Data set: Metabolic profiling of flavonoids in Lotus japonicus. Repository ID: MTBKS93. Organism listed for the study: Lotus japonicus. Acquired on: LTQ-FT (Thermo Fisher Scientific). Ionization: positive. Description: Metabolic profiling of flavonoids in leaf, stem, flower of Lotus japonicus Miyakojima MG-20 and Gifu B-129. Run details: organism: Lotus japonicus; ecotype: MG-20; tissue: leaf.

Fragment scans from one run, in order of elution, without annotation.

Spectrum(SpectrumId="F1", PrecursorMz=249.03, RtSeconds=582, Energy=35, mz_array=[101.04,115.08,117.06,172.98,175.04,231.00], intensity_array=[7,31,12,100,7,6])

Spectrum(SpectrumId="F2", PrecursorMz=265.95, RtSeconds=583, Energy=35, mz_array=[249.14], intensity_array=[100])

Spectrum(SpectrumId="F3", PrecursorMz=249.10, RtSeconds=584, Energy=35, mz_array=[101.04,114.96,116.95,172.98,174.16,175.08,231.12], intensity_array=[6,29,13,100,4,6,5])

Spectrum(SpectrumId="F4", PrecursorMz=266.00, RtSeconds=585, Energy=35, mz_array=[249.01], intensity_array=[100])

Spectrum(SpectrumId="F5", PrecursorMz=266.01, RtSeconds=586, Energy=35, mz_array=[249.07], intensity_array=[100])

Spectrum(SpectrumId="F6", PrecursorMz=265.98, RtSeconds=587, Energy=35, mz_array=[249.12], intensity_array=[100])

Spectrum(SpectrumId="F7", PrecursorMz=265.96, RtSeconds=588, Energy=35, mz_array=[249.08], intensity_array=[100])

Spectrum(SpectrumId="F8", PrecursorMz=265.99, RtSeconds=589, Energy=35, mz_array=[249.03], intensity_array=[100])

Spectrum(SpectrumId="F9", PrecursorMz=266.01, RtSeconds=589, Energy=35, mz_array=[249.04], intensity_array=[100])

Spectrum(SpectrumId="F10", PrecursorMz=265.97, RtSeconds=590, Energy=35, mz_array=[249.08], intensity_array=[100])

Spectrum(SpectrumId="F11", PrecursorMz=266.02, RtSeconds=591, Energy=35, mz_array=[249.07], intensity_array=[100])

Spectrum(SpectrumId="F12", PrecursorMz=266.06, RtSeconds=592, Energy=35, mz_array=[249.11], intensity_array=[100])

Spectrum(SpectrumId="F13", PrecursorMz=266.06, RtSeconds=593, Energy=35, mz_array=[249.11], intensity_array=[100])

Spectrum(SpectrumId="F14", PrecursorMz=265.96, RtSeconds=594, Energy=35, mz_array=[249.08], intensity_array=[100])

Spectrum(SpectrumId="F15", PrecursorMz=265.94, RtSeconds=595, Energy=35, mz_array=[249.03], intensity_array=[100])

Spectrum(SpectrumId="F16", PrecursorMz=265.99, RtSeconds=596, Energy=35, mz_array=[249.06], intensity_array=[100])

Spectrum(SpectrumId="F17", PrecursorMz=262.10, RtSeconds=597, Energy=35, mz_array=[116.06,164.13,166.10,182.14,184.06,188.13,194.04,195.06,212.23,216.10,217.19,226.09,230.12,244.12,245.11,247.02], intensity_array=[10,4,6,14,18,6,37,5,11,100,12,15,8,50,7,5])

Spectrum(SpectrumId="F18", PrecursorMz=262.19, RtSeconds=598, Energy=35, mz_array=[116.13,166.16,182.06,184.21,188.25,194.09,195.14,212.10,216.19,217.16,226.10,230.22,244.08,245.12,247.16], intensity_array=[8,7,14,19,6,35,5,16,100,14,16,10,56,8,5])

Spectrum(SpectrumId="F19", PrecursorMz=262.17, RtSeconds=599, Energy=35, mz_array=[116.14,166.16,182.20,184.02,188.22,194.12,195.07,212.15,216.14,217.21,226.14,230.14,244.13,245.19,247.15], intensity_array=[9,6,13,22,10,36,4,11,100,12,16,10,49,10,7])

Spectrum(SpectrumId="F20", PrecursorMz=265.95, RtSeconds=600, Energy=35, mz_array=[249.08], intensity_array=[100])

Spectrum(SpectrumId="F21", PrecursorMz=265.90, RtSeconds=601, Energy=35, mz_array=[249.05], intensity_array=[100])

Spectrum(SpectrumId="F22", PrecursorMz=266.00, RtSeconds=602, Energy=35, mz_array=[249.00], intensity_array=[100])

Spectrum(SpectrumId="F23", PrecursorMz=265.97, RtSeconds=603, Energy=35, mz_array=[249.03], intensity_array=[100])

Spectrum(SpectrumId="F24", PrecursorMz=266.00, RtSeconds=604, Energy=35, mz_array=[249.03], intensity_array=[100])

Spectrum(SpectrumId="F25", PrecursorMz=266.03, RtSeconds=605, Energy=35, mz_array=[249.07], intensity_array=[100])

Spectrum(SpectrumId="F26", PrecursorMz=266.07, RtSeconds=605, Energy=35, mz_array=[249.05], intensity_array=[100])

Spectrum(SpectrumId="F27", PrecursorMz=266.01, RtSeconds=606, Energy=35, mz_array=[248.60,249.21], intensity_array=[6,100])

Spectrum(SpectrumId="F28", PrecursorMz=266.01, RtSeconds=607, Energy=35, mz_array=[249.11], intensity_array=[100])

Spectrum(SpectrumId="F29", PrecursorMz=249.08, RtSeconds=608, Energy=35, mz_array=[101.04,114.97,117.02,173.01,173.93,175.05,231.00], intensity_array=[5,33,10,100,4,7,5])

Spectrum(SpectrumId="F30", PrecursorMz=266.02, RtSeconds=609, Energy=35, mz_array=[249.00], intensity_array=[100])

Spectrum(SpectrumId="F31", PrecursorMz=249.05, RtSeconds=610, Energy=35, mz_array=[101.08,114.92,117.10,173.04,175.06,231.00], intensity_array=[6,25,10,100,5,6])

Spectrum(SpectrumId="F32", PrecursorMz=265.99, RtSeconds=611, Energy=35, mz_array=[249.02], intensity_array=[100])

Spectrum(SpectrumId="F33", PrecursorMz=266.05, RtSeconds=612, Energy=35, mz_array=[249.08], intensity_array=[100])

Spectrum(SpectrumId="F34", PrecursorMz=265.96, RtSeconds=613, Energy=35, mz_array=[249.04], intensity_array=[100])

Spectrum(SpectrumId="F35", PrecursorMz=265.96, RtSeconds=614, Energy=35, mz_array=[249.03], intensity_array=[100])

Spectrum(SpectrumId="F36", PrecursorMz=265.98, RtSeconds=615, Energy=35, mz_array=[249.07], intensity_array=[100])

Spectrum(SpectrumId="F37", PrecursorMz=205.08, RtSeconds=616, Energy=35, mz_array=[73.99,102.02,120.12,144.06,145.15,158.93,187.38,188.01,189.09], intensity_array=[35,18,35,100,7,39,10,92,11])

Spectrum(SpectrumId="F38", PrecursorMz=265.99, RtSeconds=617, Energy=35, mz_array=[249.03], intensity_array=[100])

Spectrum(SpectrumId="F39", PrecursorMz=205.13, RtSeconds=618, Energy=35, mz_array=[74.05,101.98,120.04,144.08,145.08,158.92,160.99,188.13,189.04], intensity_array=[36,20,31,86,6,36,5,100,10])

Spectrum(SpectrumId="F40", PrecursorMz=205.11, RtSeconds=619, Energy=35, mz_array=[74.05,102.12,120.17,144.16,145.12,159.04,161.16,188.05,189.12], intensity_array=[35,20,32,100,4,40,4,97,8])

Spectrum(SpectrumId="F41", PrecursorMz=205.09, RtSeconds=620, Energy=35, mz_array=[73.99,101.97,120.12,144.05,145.08,159.00,160.03,161.11,187.23,188.03,189.09], intensity_array=[41,21,30,94,5,41,4,4,5,100,8])

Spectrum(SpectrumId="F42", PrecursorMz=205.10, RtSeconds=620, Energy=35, mz_array=[73.91,102.08,120.13,144.02,145.11,159.06,160.07,188.12,189.09], intensity_array=[39,24,27,100,5,42,4,97,8])

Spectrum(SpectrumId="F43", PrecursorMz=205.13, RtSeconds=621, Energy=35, mz_array=[73.96,102.06,120.10,144.10,145.11,158.95,161.13,172.26,184.30,188.05,189.11], intensity_array=[39,22,27,86,8,42,4,5,4,100,9])

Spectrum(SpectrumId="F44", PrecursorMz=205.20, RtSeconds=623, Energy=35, mz_array=[73.97,101.98,118.06,120.07,144.15,145.16,158.93,161.08,172.01,181.01,188.04,189.01], intensity_array=[41,21,5,36,85,5,42,4,11,4,100,7])

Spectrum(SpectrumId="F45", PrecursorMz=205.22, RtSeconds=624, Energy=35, mz_array=[73.96,102.03,120.07,144.03,145.13,158.99,161.10,172.08,187.36,188.09,189.18], intensity_array=[37,21,32,97,8,33,5,11,9,100,9])

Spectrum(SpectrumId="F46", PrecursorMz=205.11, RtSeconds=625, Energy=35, mz_array=[73.98,102.11,120.06,144.10,145.07,158.95,161.08,172.09,187.09,188.13,189.13], intensity_array=[38,23,35,94,8,42,5,14,4,100,9])

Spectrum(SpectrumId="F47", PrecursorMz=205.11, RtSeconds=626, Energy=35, mz_array=[73.98,101.98,120.02,144.05,145.14,158.96,161.16,172.11,187.17,188.17,189.14], intensity_array=[39,21,31,100,9,41,5,10,5,94,12])

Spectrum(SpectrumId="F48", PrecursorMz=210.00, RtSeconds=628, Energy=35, mz_array=[174.93,192.95], intensity_array=[8,100])

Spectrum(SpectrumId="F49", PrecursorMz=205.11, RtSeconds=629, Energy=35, mz_array=[74.02,102.11,118.05,120.08,144.05,145.14,158.98,160.09,161.10,172.09,187.09,188.04,189.13,194.92], intensity_array=[34,19,5,31,82,6,40,4,4,10,5,100,7,4])

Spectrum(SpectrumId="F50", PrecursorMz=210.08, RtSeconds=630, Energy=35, mz_array=[175.04,192.90,193.94], intensity_array=[7,100,4])

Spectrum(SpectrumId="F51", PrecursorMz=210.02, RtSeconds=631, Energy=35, mz_array=[174.91,192.92,193.98], intensity_array=[8,100,5])

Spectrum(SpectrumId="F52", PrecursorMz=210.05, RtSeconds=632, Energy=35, mz_array=[174.94,192.90,193.90], intensity_array=[8,100,5])

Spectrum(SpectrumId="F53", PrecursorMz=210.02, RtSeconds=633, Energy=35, mz_array=[174.91,192.92], intensity_array=[8,100])

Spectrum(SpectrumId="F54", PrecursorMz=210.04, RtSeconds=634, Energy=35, mz_array=[174.99,192.93,194.03], intensity_array=[8,100,6])

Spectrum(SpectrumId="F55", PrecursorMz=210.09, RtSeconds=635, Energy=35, mz_array=[174.99,192.92,194.02], intensity_array=[7,100,5])

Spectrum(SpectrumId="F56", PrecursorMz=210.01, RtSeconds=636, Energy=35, mz_array=[174.96,192.93,193.99], intensity_array=[8,100,5])

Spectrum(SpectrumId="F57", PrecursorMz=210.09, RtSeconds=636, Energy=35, mz_array=[174.95,192.92,193.90], intensity_array=[8,100,5])

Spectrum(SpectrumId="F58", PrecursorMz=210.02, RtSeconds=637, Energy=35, mz_array=[174.99,192.94], intensity_array=[8,100])

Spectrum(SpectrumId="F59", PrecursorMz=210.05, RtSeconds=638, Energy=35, mz_array=[174.91,192.91,193.94], intensity_array=[8,100,4])

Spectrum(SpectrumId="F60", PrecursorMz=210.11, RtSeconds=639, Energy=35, mz_array=[174.92,192.89,194.05], intensity_array=[7,100,5])

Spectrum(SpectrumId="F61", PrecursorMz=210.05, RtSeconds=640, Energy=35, mz_array=[174.90,192.97,193.97], intensity_array=[8,100,4])

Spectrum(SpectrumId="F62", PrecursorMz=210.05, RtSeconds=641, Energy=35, mz_array=[174.93,192.89,194.01], intensity_array=[6,100,5])

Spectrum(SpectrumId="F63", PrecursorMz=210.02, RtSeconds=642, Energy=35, mz_array=[175.00,192.93,193.99], intensity_array=[8,100,5])

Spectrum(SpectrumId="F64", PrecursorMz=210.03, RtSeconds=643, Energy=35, mz_array=[174.97,192.90,193.91], intensity_array=[8,100,5])

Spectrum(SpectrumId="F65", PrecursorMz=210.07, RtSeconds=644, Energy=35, mz_array=[174.93,192.89,194.02], intensity_array=[7,100,5])

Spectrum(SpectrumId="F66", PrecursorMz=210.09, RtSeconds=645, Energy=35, mz_array=[175.05,192.95,194.07], intensity_array=[8,100,6])

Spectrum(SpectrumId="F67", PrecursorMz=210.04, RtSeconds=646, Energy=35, mz_array=[174.94,192.93,193.91], intensity_array=[8,100,6])

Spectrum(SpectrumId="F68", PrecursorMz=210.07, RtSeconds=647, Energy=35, mz_array=[174.91,192.89,193.99], intensity_array=[8,100,5])

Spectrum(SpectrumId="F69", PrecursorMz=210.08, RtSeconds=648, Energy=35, mz_array=[174.92,192.92,194.00], intensity_array=[8,100,6])

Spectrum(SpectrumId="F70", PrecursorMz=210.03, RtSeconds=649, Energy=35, mz_array=[174.91,192.91,193.92], intensity_array=[7,100,5])

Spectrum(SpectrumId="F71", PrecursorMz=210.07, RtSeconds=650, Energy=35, mz_array=[174.99,192.94,194.00], intensity_array=[7,100,5])

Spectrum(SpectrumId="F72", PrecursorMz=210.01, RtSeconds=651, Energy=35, mz_array=[174.96,192.90,193.98], intensity_array=[8,100,5])

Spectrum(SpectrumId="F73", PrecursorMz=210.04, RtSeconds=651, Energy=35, mz_array=[174.97,192.93,193.93], intensity_array=[8,100,6])

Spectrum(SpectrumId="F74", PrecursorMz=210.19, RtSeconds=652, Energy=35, mz_array=[175.06,192.90,194.02], intensity_array=[8,100,6])
